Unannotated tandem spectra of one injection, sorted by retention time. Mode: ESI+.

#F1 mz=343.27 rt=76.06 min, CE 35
325.24   100
307.20   4

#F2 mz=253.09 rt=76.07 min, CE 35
236.00   100
206.02   54
217.95   23
151.94   16
150.92   15
253.22   6
226.03   6
146.03   6
188.01   5
176.05   5
208.03   4
211.08   3
239.06   3
121.98   2
194.10   2
161.85   2
164.00   2
172.00   2

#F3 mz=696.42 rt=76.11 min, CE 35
678.50   100
499.47   81
355.08   75
661.17   55
679.25   28
337.61   20
262.97   17
672.60   16
636.08   15
409.09   14
307.80   14
245.37   14
399.18   13
605.44   12
544.02   12
372.14   11
476.39   11
677.34   11
479.45   10
299.83   9
526.97   9
275.14   8
629.54   8
653.48   7
414.25   7
353.76   6
664.46   6
566.30   6
437.87   4
649.71   4
660.03   4
397.13   4
632.21   4
451.07   4
579.48   4
427.11   3

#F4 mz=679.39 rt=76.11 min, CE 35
637.66   100
662.32   99
660.52   61
444.52   38
419.19   37
619.04   34
409.44   30
417.55   30
661.20   29
655.60   29
500.61   23
636.12   23
629.15   22
465.98   22
573.21   20
575.28   20
321.37   19
619.69   19
498.86   17
325.12   14
617.31   14
218.05   13
451.42   13
481.02   11
432.90   11
309.22   11
278.05   11
642.91   10
245.46   10
561.43   10
607.27   10
317.37   10
376.87   10
601.13   10
540.51   9
280.19   9

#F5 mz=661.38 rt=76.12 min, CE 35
337.20   100
463.34   82
445.31   79
481.27   72
353.28   38
427.25   25
643.17   22
499.31   21
389.22   20
371.22   15
433.18   13
395.31   12
365.36   11
435.29   11
307.08   10
293.09   10
421.27   10
407.17   9
391.33   9
329.37   8
459.11   8
255.11   8
343.25   7
261.20   7
355.45   7
263.14   6
201.23   6
379.31   6
624.52   5
419.51   5
335.32   5
403.40   5
347.20   5
253.07   5
341.51   5
369.56   5

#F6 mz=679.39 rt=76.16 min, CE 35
661.45   100
451.19   37
334.00   21
262.46   20
546.99   20
309.12   19
497.45   16
608.33   15
400.01   15
605.60   14
499.47   13
603.32   13
212.95   12
620.48   10
330.91   10
617.59   10
274.08   10
351.12   9
337.36   9
389.44   9
591.61   9
394.96   8
489.63   7
501.01   7
307.06   7
623.76   6
671.15   6
475.34   5
477.01   5
334.94   5
550.57   5
619.25   5
637.91   5
275.10   4
679.68   4
538.13   4

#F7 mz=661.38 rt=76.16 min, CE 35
481.31   100
463.34   68
337.24   58
445.38   57
427.25   25
353.35   25
643.08   23
371.35   23
379.23   19
245.21   14
499.03   14
643.90   13
363.37   13
325.16   11
389.22   11
211.27   11
433.20   9
407.14   9
291.32   8
281.24   8
329.15   8
421.20   7
204.93   7
263.28   7
355.27   6
233.28   6
391.16   6
397.22   6
345.65   6
305.38   5
569.07   5
341.26   5
241.13   5
309.31   5
347.33   5
382.37   5

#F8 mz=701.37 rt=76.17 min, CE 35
539.38   100
540.36   18
365.18   7
421.11   4

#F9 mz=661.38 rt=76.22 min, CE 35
481.36   100
445.31   86
337.34   84
463.39   63
643.11   35
499.33   35
371.32   28
421.35   25
427.47   19
379.15   18
317.32   17
353.34   17
329.37   17
319.36   13
283.34   12
263.21   12
347.37   11
273.45   11
407.32   11
281.20   10
389.62   10
343.32   10
625.50   9
245.24   9
321.03   9
363.27   8
365.43   7
217.01   7
224.92   7
269.22   7
593.94   6
403.29   6
615.55   6
355.43   6
307.19   5
335.16   5

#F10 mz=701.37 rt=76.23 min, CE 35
539.34   100
540.40   19
365.20   7
421.19   3
347.13   2

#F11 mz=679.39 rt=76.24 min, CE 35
589.80   100
679.48   87
309.41   81
661.95   80
547.30   70
508.98   68
635.76   61
648.68   58
663.00   56
548.06   54
416.34   53
502.22   51
337.20   49
500.44   48
634.99   47
528.21   43
351.30   41
239.31   40
664.32   36
353.10   35
618.41   34
407.25   32
300.55   31
287.24   30
450.47   28
572.80   26
605.41   25
651.90   24
320.70   24
633.77   23
274.28   23
401.04   22
460.55   21
600.35   20
592.36   19
541.07   16

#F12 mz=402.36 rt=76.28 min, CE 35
283.25   100

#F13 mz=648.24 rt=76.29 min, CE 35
461.08   100
323.05   28
598.84   8
291.05   7
492.08   7
429.21   6
630.41   5
192.99   5
492.91   4
588.52   3
367.33   2
351.32   2
586.98   2
611.45   2
549.39   2

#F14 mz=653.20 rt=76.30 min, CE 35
515.12   100
192.99   35
291.13   32
323.07   17
353.09   15
330.79   9
634.92   9
609.30   4
635.52   4
492.81   4
199.29   3

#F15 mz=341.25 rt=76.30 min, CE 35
325.23   100
307.29   4

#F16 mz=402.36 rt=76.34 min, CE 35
283.25   100

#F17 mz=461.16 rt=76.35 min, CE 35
429.24   100
323.12   100
291.11   50
295.29   7
161.04   7
442.39   6
443.32   4
176.94   4
263.12   3
398.26   3
451.81   3
198.92   3
341.19   2
425.38   2

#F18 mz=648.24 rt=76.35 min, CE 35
461.03   100
460.40   17
323.23   14
291.14   10
492.64   7
542.87   4
598.59   4
199.12   4
599.24   3
330.89   3
429.20   3
440.58   2
469.22   2
549.99   2
385.56   2

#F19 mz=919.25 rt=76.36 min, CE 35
287.03   100

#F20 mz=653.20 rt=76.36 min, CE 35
515.10   100
193.09   32
291.09   23
323.08   22
353.09   14
330.80   10
593.48   6
635.33   5
607.35   4
199.05   4
515.97   3
216.06   3
493.00   3
634.28   2
609.37   2

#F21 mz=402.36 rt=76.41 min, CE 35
283.26   100

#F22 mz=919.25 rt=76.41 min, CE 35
287.08   100

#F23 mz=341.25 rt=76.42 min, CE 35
325.23   100
307.26   3

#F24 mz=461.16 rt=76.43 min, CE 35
323.10   100
429.17   53
291.06   34
161.07   7
398.45   3
431.29   3
199.17   3
443.09   3
177.09   2
329.16   2

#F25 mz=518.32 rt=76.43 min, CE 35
183.97   100
500.32   70
485.85   3

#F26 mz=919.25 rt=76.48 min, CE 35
287.01   100

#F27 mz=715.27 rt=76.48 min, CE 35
588.16   100
696.75   74
697.40   57
484.54   54
482.93   48
333.35   42
347.85   40
238.34   39
485.26   36
603.97   36
621.76   35
682.14   35
331.09   34
681.26   32
616.68   31
627.47   30
220.94   27
605.33   25
322.10   25
441.31   25
291.27   24
671.18   22
674.08   21
349.11   20
311.36   19
594.58   18
375.16   18
565.33   18
325.22   17
493.33   17
472.72   16
456.51   16
529.33   15
569.98   15
567.07   15
492.15   13

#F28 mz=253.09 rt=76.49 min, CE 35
236.01   100
205.97   58
217.93   19
150.92   8
151.94   6
145.89   4
187.96   4
239.10   4
226.08   4
176.01   4
161.94   2

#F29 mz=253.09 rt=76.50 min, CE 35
236.06   100
206.04   55
218.04   22
151.98   12
150.91   12
253.07   9
175.94   6
146.06   5
188.07   4
239.11   4
193.99   3
208.08   3

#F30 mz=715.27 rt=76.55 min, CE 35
696.38   100
697.38   53
399.72   53
520.20   52
627.17   48
670.58   37
598.41   37
521.00   33
566.68   30
669.08   29
665.16   28
413.32   27
517.44   27
373.13   23
511.34   23
545.33   23
380.06   22
371.22   22
625.29   21
693.26   21
639.65   20
409.38   20
573.48   19
493.00   19
542.28   19
385.24   18
433.43   17
481.05   17
311.26   16
698.82   16
354.60   14
384.19   14
281.74   13
664.37   13
551.91   13
287.02   13

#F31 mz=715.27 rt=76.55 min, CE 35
698.03   100
698.83   35
307.15   35
515.71   32
681.56   21
552.83   21
595.26   20
490.26   20
329.06   19
297.07   19
611.19   17
449.89   17
464.93   15
577.35   15
610.53   15
639.71   15
629.59   14
261.97   14
679.00   13
443.11   13
539.21   13
353.25   13
561.23   12
599.93   12
311.27   11
646.94   11
668.97   10
397.22   9
637.60   8
520.41   8
688.10   8
281.16   8
699.43   8
563.38   7
597.39   7
219.30   6

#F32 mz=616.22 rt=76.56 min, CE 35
460.96   100
323.07   40
291.14   26
557.22   7
436.58   6
599.01   5
598.13   5
303.15   4
522.93   4
558.25   4
301.05   4
380.88   4
340.37   4
569.77   4
572.54   4
582.01   2
531.54   2
502.27   2
568.50   2

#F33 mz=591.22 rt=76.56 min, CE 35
247.11   100
327.06   50
203.07   20
572.90   16
205.00   13
295.13   9
188.97   8
325.13   6
201.00   6
174.97   3
189.95   3
323.33   3
385.39   3
327.69   3
517.23   2
501.08   2
315.11   2

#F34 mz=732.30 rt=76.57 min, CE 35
302.29   100
714.42   70
695.98   70
401.11   54
634.17   52
698.64   51
708.32   49
611.34   48
312.99   46
618.41   45
348.32   45
597.65   43
697.34   42
645.66   42
311.32   39
322.69   38
591.36   38
260.19   38
652.28   34
639.24   34
390.29   33
704.28   32
324.03   29
359.98   28
713.59   28
696.64   22
430.13   22
445.33   22
543.53   22
590.58   21
532.38   18
648.28   17
215.67   17
421.19   17
419.30   16
659.34   16

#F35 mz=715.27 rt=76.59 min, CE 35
507.38   100
432.87   77
697.44   76
623.52   56
603.69   51
655.56   49
373.18   36
366.05   32
321.11   31
581.03   29
585.10   28
493.32   27
285.09   25
371.09   24
327.43   24
669.55   24
670.98   23
584.12   23
484.81   22
508.09   21
281.29   21
336.39   21
678.14   20
569.37   20
241.24   18
513.52   18
355.06   18
595.83   17
680.26   17
520.98   16
696.28   16
440.00   14
353.10   13
681.55   13
625.79   12
538.50   11

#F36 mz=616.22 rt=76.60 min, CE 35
460.87   100
323.12   83
291.08   17
598.31   8
599.18   6
354.27   5
557.23   3
578.39   3
543.38   3
558.63   3
198.93   3
537.80   2
523.20   2
541.10   2
410.93   2
555.69   2

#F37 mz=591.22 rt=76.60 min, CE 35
246.98   100
327.14   63
573.03   24
203.03   24
189.01   23
204.97   20
295.20   17
200.95   8
325.14   6
264.96   5
572.09   4
263.16   4
245.13   3
221.13   3
176.94   3
309.30   3
188.11   3
271.19   3
175.07   3
282.96   2
552.06   2
528.47   2
172.90   2
533.75   2
424.62   2
555.30   2

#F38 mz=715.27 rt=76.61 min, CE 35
323.23   100
460.80   87
322.45   45
680.94   34
634.15   29
320.11   27
334.01   26
372.09   26
308.97   25
656.46   25
377.62   25
665.38   24
435.19   23
669.11   21
657.34   20
641.31   18
355.19   18
447.93   17
698.15   17
267.13   16
306.98   16
571.41   16
367.25   15
597.10   13
370.89   13
283.23   12
312.94   12
346.29   11
253.16   11
327.31   10
439.23   10
628.27   9
245.86   9
554.24   9
492.49   7
557.53   7

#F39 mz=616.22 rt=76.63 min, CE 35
460.89   100
323.18   92
291.17   21
460.10   10
598.38   7
599.24   5
497.82   3
555.48   3
602.25   3
424.92   2
327.20   2
587.79   2

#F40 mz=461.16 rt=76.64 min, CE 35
324.17   100
323.31   54
292.15   28
291.07   15
161.03   9
161.97   5
430.24   4
137.00   3

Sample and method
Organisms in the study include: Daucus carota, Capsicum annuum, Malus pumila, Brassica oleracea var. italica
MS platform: LTQ-FT (Thermo Fisher Scientific)
Sample: tissue: root; organism: Daucus carota; isolate: KDRI2022_SE62_KP004
Study: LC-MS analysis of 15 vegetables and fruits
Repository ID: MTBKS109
